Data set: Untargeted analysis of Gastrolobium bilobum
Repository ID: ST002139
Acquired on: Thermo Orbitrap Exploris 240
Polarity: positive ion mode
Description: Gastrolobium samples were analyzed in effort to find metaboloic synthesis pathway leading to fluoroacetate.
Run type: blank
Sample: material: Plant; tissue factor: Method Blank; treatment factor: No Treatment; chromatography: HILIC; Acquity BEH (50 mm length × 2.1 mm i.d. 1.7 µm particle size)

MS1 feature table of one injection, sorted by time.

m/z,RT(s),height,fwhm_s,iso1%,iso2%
284.331,16,1.6e5,1,-,-
187.083,16,1.6e5,1,-,-
136.112,16,1.4e5,1,-,-
273.228,16,9.7e4,1,-,-
184.133,16,9.6e4,1,-,-
316.223,16,7.9e4,1,-,-
247.166,16,6.9e4,3,-,-
272.186,16,6.6e4,1,-,-
124.087,16,1.5e6,2,-,-
60.044,16,1.4e6,1,-,-
336.193,16,3.1e5,63,28,-
258.170,16,1.8e5,1,-,-
185.092,16,1.6e5,1,-,-
314.181,16,6.7e4,1,-,-
302.207,16,6.6e4,2,-,-
104.107,16,5.4e4,4,-,-
117.102,16,5.3e4,3,-,-
199.144,16,4.7e4,1,-,-
301.181,16,1.4e6,1,16,6
203.103,16,6.7e5,1,-,-
279.125,16,5.8e5,1,-,-
335.229,16,3.0e5,1,-,-
102.055,16,2.4e5,1,-,-
168.077,16,2.3e5,1,-,-
301.191,16,2.0e5,1,-,-
295.099,16,1.9e5,1,-,-
299.158,16,1.7e5,1,-,-
330.204,16,1.5e5,3,-,-
188.128,16,1.5e5,1,-,-
244.155,16,1.3e5,1,-,-
215.176,16,1.3e5,1,-,-
321.213,16,1.2e5,1,-,-
377.251,16,1.1e5,1,-,-
308.222,16,1.1e5,1,-,-
322.233,16,1.0e5,1,-,-
302.196,16,8.9e4,1,-,-
288.217,16,8.2e4,1,-,-
185.128,16,7.5e4,1,-,-
270.155,16,6.1e4,1,-,-
286.201,16,4.6e4,1,-,-
188.979,16,4.0e4,2,-,-
60.044,17,1.2e6,1,-,-
333.192,17,9.7e5,1,15,-
543.350,17,9.0e5,1,36,-
213.113,17,2.8e5,1,-,-
97.076,17,1.7e5,8,-,-
189.113,17,1.3e5,4,-,-
110.060,17,1.2e5,1,-,-
391.245,17,1.1e5,1,-,-
181.988,17,9.4e4,2,-,-
520.297,17,7.4e4,1,-,-
286.311,17,6.9e4,1,-,-
184.144,17,6.7e4,2,-,-
288.181,17,6.7e4,1,-,-
208.133,17,6.1e4,2,-,-
276.180,17,4.8e4,1,-,-
258.279,17,2.0e5,1,-,-
226.012,17,1.1e5,6,-,-
274.201,17,9.0e4,1,-,-
206.140,17,8.7e4,1,-,-
295.166,17,7.7e4,4,-,-
89.071,17,6.1e4,1,-,-
124.087,17,1.7e6,11,-,-
60.064,17,1.4e6,4,-,-
182.985,17,1.2e6,2,7,44
217.105,17,7.6e5,1,-,-
240.181,17,7.5e5,1,-,-
371.251,17,2.8e5,1,-,-
201.160,17,2.8e5,1,-,-
233.079,17,2.3e5,1,-,-
186.981,17,1.9e5,10,-,-
231.137,17,1.8e5,1,-,-
259.213,17,1.8e5,1,-,-
227.027,17,9.4e4,3,-,-
133.086,17,9.2e4,1,-,-
264.196,17,8.7e4,1,-,-
194.117,17,8.1e4,4,-,-
242.284,17,7.7e4,1,-,-
314.161,17,6.6e4,3,-,-
177.112,17,6.1e4,1,-,-
265.264,17,6.0e4,1,-,-
308.191,17,5.9e4,1,-,-
445.213,17,4.8e4,1,-,-
228.007,17,4.6e4,3,-,-
181.170,17,4.4e4,1,-,-
88.112,17,1.4e6,3,7,-
102.128,17,1.2e6,2,-,-
144.982,17,6.8e5,1,-,-
241.127,17,4.7e5,1,-,-
146.980,17,3.2e5,1,-,-
258.206,17,3.0e5,1,-,-
184.108,17,2.1e5,4,-,-
102.066,17,2.0e5,0,-,-
284.207,17,1.5e5,1,-,-
297.202,17,1.5e5,1,-,-
141.959,17,1.4e5,3,-,-
231.124,17,1.0e5,5,-,-
200.237,17,8.9e4,1,-,-
89.060,17,8.6e4,1,-,-
224.012,17,8.4e4,2,-,-
502.301,17,8.2e4,1,-,-
199.975,17,8.2e4,2,-,-
198.160,17,7.8e4,2,-,-
113.107,17,5.1e4,2,-,-
305.157,17,5.0e4,1,-,-
163.123,17,4.9e4,2,-,-
228.232,17,4.8e4,1,-,-
82.052,17,1.3e6,1,-,-
151.096,17,1.2e6,1,-,-
426.212,17,2.7e5,1,-,-
311.211,17,2.3e5,2,-,-
319.167,17,1.7e5,2,-,-
213.146,17,1.5e5,1,-,-
261.131,17,1.4e5,1,-,-
196.154,17,1.2e5,1,-,-
271.122,17,1.1e5,1,-,-
227.031,17,1.0e5,2,-,-
579.299,17,8.8e4,1,-,-
244.227,17,6.4e4,2,-,-
139.123,17,5.1e4,4,-,-
200.001,17,5.1e4,1,-,-
272.258,17,4.9e4,1,-,-
300.202,17,2.0e6,1,13,-
122.096,17,1.2e6,1,11,-
168.123,17,9.5e5,1,-,-
173.078,17,8.1e5,1,-,-
66.034,17,6.2e5,1,-,-
283.175,17,2.3e5,1,-,-
75.055,17,2.2e5,14,-,-
369.217,17,2.1e5,1,-,-
189.052,17,1.9e5,1,-,-
371.230,17,1.1e5,20,-,-
413.259,17,9.2e4,1,-,-
386.249,17,6.5e4,2,-,-
372.347,17,5.1e4,1,-,-
245.201,17,3.8e4,1,-,-
344.228,17,8.3e5,1,21,-
396.293,17,6.3e5,1,30,-
237.196,17,4.3e5,1,15,-
178.123,17,1.7e5,1,-,-
180.990,17,9.5e4,3,-,-
273.154,17,9.1e4,2,-,-
272.186,17,8.3e4,1,-,-
289.177,17,4.8e4,3,-,-
325.191,18,2.3e5,1,-,-
248.176,18,1.3e5,1,-,-
454.346,18,9.5e4,1,-,-
209.201,18,8.7e4,2,-,-
249.196,18,1.8e6,1,18,-
223.181,18,8.8e5,1,16,-
203.154,18,1.5e5,1,-,-
557.409,18,7.0e4,2,-,-
296.151,18,4.2e4,1,-,-
80.037,18,2.1e6,2,-,-
55.042,18,1.5e6,1,-,-
388.254,18,4.5e5,1,22,-
273.232,18,1.3e5,1,-,-
367.238,18,1.4e6,1,26,-
64.016,18,4.4e5,2,-,-
248.201,18,2.7e5,1,24,-
432.280,18,2.6e5,1,22,-
227.175,18,1.2e5,1,-,-
231.186,18,9.1e4,0,-,-
424.363,18,5.5e4,1,-,-
235.181,18,5.4e4,1,-,-
413.207,18,4.4e4,2,-,-
158.154,18,4.3e4,2,-,-
192.138,18,4.2e4,2,-,-
256.206,18,7.1e5,1,18,-
66.034,18,6.7e5,1,-,-
188.143,18,3.1e5,1,20,-
222.185,18,1.2e5,1,-,-
272.201,18,1.1e5,1,-,-
258.222,18,1.0e5,1,-,-
178.035,18,4.9e4,1,-,-
258.279,18,4.8e4,1,-,-
255.043,18,4.6e4,2,-,-
84.057,18,4.0e4,1,-,-
378.204,18,3.9e4,3,-,-
271.217,18,5.0e5,1,19,-
430.277,18,1.7e5,1,-,-
200.237,18,6.5e4,1,-,-
232.206,18,4.1e5,1,18,-
316.321,18,2.0e5,1,-,-
469.208,18,1.1e5,1,-,-
476.306,18,9.9e4,2,-,-
304.285,18,7.5e4,1,-,-
265.118,18,6.4e4,1,-,-
468.389,18,4.5e4,1,-,-
158.190,18,4.5e4,1,-,-
83.062,18,4.1e4,2,-,-
418.222,18,4.0e4,1,-,-
82.048,19,6.1e5,1,-,-
230.190,19,4.8e5,1,16,-
193.097,19,1.0e5,1,-,-
196.170,19,7.5e4,2,-,-
204.084,19,4.4e4,2,-,-
224.012,19,4.4e4,2,-,-
440.756,19,1.2e5,1,77,-
175.090,19,6.3e4,4,-,-
